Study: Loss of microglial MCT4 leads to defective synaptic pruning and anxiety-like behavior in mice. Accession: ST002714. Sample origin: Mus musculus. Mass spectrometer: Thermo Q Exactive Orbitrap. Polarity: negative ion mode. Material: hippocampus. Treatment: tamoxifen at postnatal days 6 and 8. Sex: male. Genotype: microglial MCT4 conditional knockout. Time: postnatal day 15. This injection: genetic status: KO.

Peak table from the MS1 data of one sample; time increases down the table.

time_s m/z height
48 668.900 3.9e4
48 256.966 3.8e4
48 446.909 3.8e4
48 554.948 3.7e4
48 458.930 3.4e4
48 526.896 3.4e4
48 610.857 3.3e4
48 243.075 3.3e4
48 666.941 3.2e4
48 582.980 3.1e4
48 626.831 2.9e4
48 572.919 2.9e4
48 602.911 2.9e4
48 556.885 2.9e4
48 556.907 2.8e4
48 608.899 2.8e4
48 692.860 2.6e4
48 652.926 2.6e4
48 638.888 2.5e4
48 558.903 2.4e4
48 556.943 2.4e4
48 722.848 2.3e4
48 588.895 2.3e4
48 680.957 2.2e4
48 670.860 2.2e4
48 380.919 2.1e4
48 476.937 2.1e4
48 706.875 2.1e4
48 171.027 1.9e4
48 790.838 1.8e4
48 542.928 1.7e4
48 113.992 1.5e4
48 206.010 1.5e4
48 82.002 1.5e4
48 750.902 1.5e4
48 804.852 1.4e4
48 806.810 1.4e4
48 622.915 1.4e4
48 282.942 1.3e4
48 776.821 1.3e4
48 626.872 1.2e4
48 540.933 1.2e4
48 544.868 1.1e4
48 448.906 1.1e4
48 600.912 8.9e4
48 504.894 7.2e4
48 586.897 6.6e4
48 614.928 6.5e4
48 598.954 5.8e4
48 616.886 5.2e4
48 474.904 4.9e4
48 630.902 4.6e4
48 698.889 4.3e4
48 640.846 4.1e4
48 534.922 3.8e4
48 682.915 3.6e4
48 696.931 3.6e4
48 542.870 3.5e4
48 684.873 3.5e4
48 548.899 3.4e4
48 438.904 3.3e4
48 540.912 2.7e4
48 712.905 2.7e4
48 708.833 2.4e4
48 394.935 2.2e4
48 654.860 2.2e4
48 588.855 2.2e4
48 714.864 2.1e4
48 616.927 1.9e4
48 738.822 1.9e4
48 296.958 1.8e4
48 574.878 1.8e4
48 796.866 1.8e4
48 780.893 1.8e4
48 700.847 1.8e4
48 654.887 1.7e4
48 492.912 1.4e4
48 586.936 1.4e4
48 736.864 1.4e4
48 670.898 1.3e4
48 820.827 1.2e4
48 560.861 1.1e4
48 113.979 1.0e4
48 534.884 3.4e4
48 506.890 2.9e4
48 632.859 1.6e4
48 572.859 1.6e4
48 604.870 1.3e4
48 410.909 1.2e4
49 422.891 6.6e4
49 392.901 6.3e4
49 226.936 5.7e4
49 476.898 4.7e4
49 212.956 3.9e4
49 490.878 3.1e4
49 520.868 2.8e4
49 408.875 2.7e4
49 242.950 2.4e4
49 116.977 2.3e4
49 326.911 2.2e4
49 656.819 2.1e4
49 558.844 2.1e4
49 474.883 1.9e4
49 492.873 1.9e4
49 642.804 1.8e4
49 424.888 1.7e4
49 478.896 1.6e4
49 724.806 1.5e4
49 452.901 1.5e4
49 396.893 1.4e4
49 310.934 6.4e4
49 296.918 6.2e4
49 394.896 5.1e4
49 310.898 4.4e4
49 462.883 3.1e4
49 460.867 2.6e4
49 544.829 2.2e4
49 378.885 2.2e4
49 392.881 1.9e4
49 160.967 1.7e4
49 312.933 1.6e4
49 612.816 1.6e4
49 256.947 1.5e4
49 476.862 1.3e4
49 298.917 1.1e4
50 364.906 5.9e4
50 362.890 4.9e4
50 294.903 3.7e4
50 196.946 3.4e4
50 380.880 3.4e4
50 448.867 2.4e4
50 378.865 2.4e4
50 446.851 2.3e4
50 99.990 2.0e4
50 296.882 1.8e4
50 530.813 1.7e4
50 314.980 1.6e4
50 257.065 1.5e4
50 514.839 1.5e4
50 350.873 1.5e4
50 366.904 1.5e4
50 394.859 1.3e4
50 97.003 1.3e4
50 124.014 1.3e4
50 300.964 1.3e4
50 296.901 1.2e4
50 498.865 1.2e4
50 300.890 1.2e4
50 233.008 8.4e3
50 264.913 1.0e5
50 334.859 6.9e4
50 280.887 6.7e4
50 348.875 6.0e4
50 266.929 5.8e4
50 252.913 4.4e4
50 350.890 4.3e4
50 332.901 4.2e4
50 282.903 4.0e4
50 364.849 3.5e4
50 198.941 3.0e4
50 336.875 2.9e4
50 268.887 2.8e4
50 218.992 2.6e4
50 334.916 2.6e4
50 432.836 2.5e4
50 366.864 2.4e4
50 212.920 2.3e4
50 280.908 2.3e4
50 418.820 2.2e4
50 236.918 2.2e4
50 416.862 2.1e4
50 203.018 2.1e4
50 236.939 2.0e4
50 434.852 1.8e4
50 320.880 1.8e4
50 500.823 1.7e4
50 282.886 1.6e4
50 304.906 1.5e4
50 516.797 1.5e4
50 146.951 1.5e4
50 402.846 1.4e4
50 388.867 1.4e4
50 352.849 1.3e4
50 136.027 1.3e4
50 264.028 1.2e4
50 266.912 1.2e4
50 218.022 1.2e4
50 448.810 1.1e4
50 316.927 1.1e4
50 207.968 8.6e3
51 266.872 9.4e4
51 234.923 7.5e4
51 222.902 7.2e4
51 168.951 4.9e4
51 350.833 4.2e4
51 238.876 4.2e4
51 318.885 3.9e4
51 306.864 3.9e4
51 304.848 3.7e4
51 290.890 3.0e4
51 184.925 2.9e4
51 289.068 2.5e4
51 102.961 2.3e4
51 198.074 2.3e4
51 172.986 2.3e4
51 196.925 2.2e4
51 123.979 2.1e4
51 268.870 2.0e4
51 388.810 1.9e4
51 322.838 1.8e4
51 180.951 1.7e4
51 390.826 1.6e4
51 142.997 1.6e4
51 252.895 1.6e4
51 228.064 1.6e4
51 218.949 1.5e4
51 336.856 1.5e4
51 374.851 1.5e4
51 220.944 1.4e4
51 267.963 1.1e4
51 302.911 1.1e4
51 224.900 9.8e3
51 366.828 9.7e3
51 102.955 9.3e3
51 223.972 8.9e3
51 214.023 7.8e3
51 160.948 7.7e4
51 206.928 4.7e4
51 192.957 3.9e4
51 182.909 3.6e4
51 166.935 3.0e4
51 180.930 3.0e4
51 288.875 2.8e4
51 214.048 2.5e4
51 216.897 2.1e4
51 282.866 1.8e4
51 238.859 1.6e4
51 320.822 1.6e4
51 266.892 1.2e4
51 274.916 1.2e4
51 318.864 1.1e4
51 240.875 9.1e3
51 302.890 8.8e3
51 202.912 8.7e3
51 306.846 6.4e3
52 220.887 7.5e4
52 236.861 6.9e4
52 178.941 6.4e4
52 204.912 2.3e4
52 276.853 2.2e4
52 260.880 2.1e4
52 230.913 1.5e4
52 188.902 1.5e4
52 254.874 1.2e4
52 222.885 1.1e4
52 190.954 1.1e4
52 384.996 1.0e4
52 320.843 1.0e4
52 284.885 9.1e3
52 244.905 9.1e3
52 205.035 8.2e3
52 358.799 7.8e3
52 218.886 6.6e3
52 222.134 4.8e4
52 208.118 2.8e4
52 178.933 2.5e4
52 184.001 2.3e4
52 200.923 1.9e4
52 198.904 1.6e4
52 138.940 1.3e4
52 270.003 1.1e4
52 232.892 1.1e4
52 270.848 1.1e4
52 168.017 9.4e3
52 255.987 9.0e3
52 184.946 7.9e3
52 167.043 7.8e3
52 194.876 7.0e3
52 310.910 6.8e3
52 155.070 4.6e3
53 115.002 1.2e4
53 214.939 1.1e4
53 144.974 9.5e3
53 183.017 7.9e3
53 232.902 6.5e3
53 139.974 6.4e3
53 211.996 5.4e3
53 162.967 6.6e4
53 194.102 3.2e4
53 72.968 2.2e4
53 182.930 2.0e4
53 134.924 1.5e4
53 95.984 1.0e4
53 254.863 8.4e3
53 153.066 7.9e3
53 272.933 7.7e3
53 282.857 7.0e3
53 134.915 6.8e3
53 216.918 6.6e3
53 131.045 6.1e3
53 122.966 5.9e3
53 125.009 5.7e3
53 237.988 5.7e3
53 312.926 4.8e3
53 156.954 4.3e3
54 100.984 4.8e4
54 150.946 2.4e4
54 194.936 1.9e4
54 90.026 1.2e4
54 118.956 9.8e3
54 228.906 9.1e3
54 207.998 8.6e3
54 242.922 7.9e3
54 244.938 7.9e3
54 174.917 6.4e3
54 177.040 6.3e3
54 94.982 4.8e3
54 160.060 4.8e3
54 133.013 3.9e4
54 168.027 2.2e4
54 172.928 1.7e4
54 306.076 1.2e4
54 216.928 8.0e3
54 169.985 7.4e3
54 296.894 7.0e3
54 214.927 6.4e3
54 268.899 6.3e3
54 98.972 5.5e3
55 238.888 1.2e4
55 229.011 7.1e3
55 266.883 4.4e3
56 210.913 1.1e4
56 168.042 9.6e3
56 282.915 5.5e3
56 154.011 5.4e3
57 172.916 1.6e4
57 158.892 1.6e4
57 180.939 5.6e3
57 135.055 5.2e3
58 305.029 3.2e4
58 289.055 3.1e4
58 335.061 2.3e4
58 351.035 2.2e4
58 365.050 1.8e4
58 268.070 1.2e4
58 323.029 1.2e4
58 351.056 9.1e3
58 345.023 8.9e3
58 349.076 6.9e3
58 140.034 4.2e3
58 290.945 1.1e4
58 138.979 7.2e3
59 282.084 5.2e4
59 227.067 1.8e4
59 139.050 1.8e4
59 342.087 1.1e4
59 164.045 1.1e4
59 118.950 7.6e3
59 178.962 7.1e3
59 230.922 5.9e3
59 338.066 5.5e3
59 156.065 4.2e3
59 150.066 1.2e4
59 65.997 1.0e4
59 88.986 9.3e3
59 105.018 6.3e3
59 252.925 3.7e3
60 134.972 4.1e4
60 130.050 1.1e4
60 242.979 1.1e4
60 348.043 8.7e3
60 135.019 6.9e3
60 226.948 5.4e3
60 120.923 4.7e3
60 175.963 4.5e3
60 128.045 4.4e3
60 114.935 4.0e3
60 122.966 4.0e3
60 216.992 3.9e3
60 110.984 3.8e3
60 172.957 8.6e4
60 91.029 7.1e4
60 96.959 6.8e4
60 134.046 5.1e4
60 122.035 4.4e4
60 107.024 4.4e4
60 95.979 4.1e4
60 125.034 3.2e4
60 110.034 2.9e4
60 156.894 2.6e4
60 134.035 2.0e4
60 130.040 1.6e4
60 105.044 1.6e4
60 152.926 1.5e4
60 140.045 1.5e4
60 129.029 1.5e4
60 226.996 1.4e4
60 200.911 1.1e4
60 119.024 1.1e4
60 156.920 1.0e4
